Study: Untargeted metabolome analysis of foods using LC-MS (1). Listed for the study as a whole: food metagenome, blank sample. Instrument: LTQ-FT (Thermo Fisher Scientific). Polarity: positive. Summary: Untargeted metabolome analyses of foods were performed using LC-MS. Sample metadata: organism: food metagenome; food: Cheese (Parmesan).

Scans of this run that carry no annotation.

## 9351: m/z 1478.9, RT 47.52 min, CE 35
866.1 19
981.7 33
1125.8 22
1165.1 45
1264.9 24
1274.2 25
1422.2 100
1426.0 47
1444.9 20
1445.5 44

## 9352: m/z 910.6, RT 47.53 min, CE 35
496.5 29
761.7 15
772.6 67
785.8 23
847.0 14
867.7 82
888.5 100
891.1 24
892.4 42
902.2 48

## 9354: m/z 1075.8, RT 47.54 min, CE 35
786.1 35
863.2 22
865.3 39
877.6 32
899.8 25
985.4 20
1022.3 19
1043.0 30
1053.6 26
1054.7 100

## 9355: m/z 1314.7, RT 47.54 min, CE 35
770.9 23
796.4 19
1023.9 23
1042.2 23
1083.6 52
1215.3 52
1272.9 16
1287.6 82
1288.8 81
1295.8 100

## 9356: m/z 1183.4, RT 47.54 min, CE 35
784.1 18
971.7 26
1080.7 100
1081.4 38
1135.3 22
1144.0 40
1144.9 47
1152.0 38
1158.7 29
1160.2 39

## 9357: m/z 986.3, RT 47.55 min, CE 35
345.4 16
628.4 18
744.9 15
772.4 13
791.7 18
859.7 15
941.6 17
957.9 18
968.2 100
969.9 97

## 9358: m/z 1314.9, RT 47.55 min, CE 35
1083.7 30
1218.2 19
1237.6 18
1240.5 13
1259.3 15
1279.8 30
1288.7 30
1292.6 13
1295.8 100
1297.1 13

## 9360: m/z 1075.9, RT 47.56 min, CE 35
576.5 88
639.9 45
673.3 59
716.8 55
736.3 100
767.9 50
906.6 78
962.3 41
1029.8 69
1060.8 96

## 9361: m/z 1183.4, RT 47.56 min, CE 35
649.9 19
1035.7 20
1043.3 20
1080.8 100
1106.2 22
1116.3 20
1152.0 27
1159.2 38
1160.6 29
1163.0 57

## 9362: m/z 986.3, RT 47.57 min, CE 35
672.3 27
742.5 45
772.0 69
817.8 23
856.0 40
859.3 30
904.1 47
953.2 25
966.0 54
969.6 100

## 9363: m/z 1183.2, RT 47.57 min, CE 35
542.7 14
844.4 87
943.0 38
1081.2 29
1083.3 100
1084.0 36
1129.0 10
1166.3 27

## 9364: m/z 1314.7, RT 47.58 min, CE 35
1083.6 19
1094.8 8
1106.2 8
1151.7 11
1218.0 21
1238.0 14
1240.4 9
1279.9 10
1288.6 23
1295.9 100
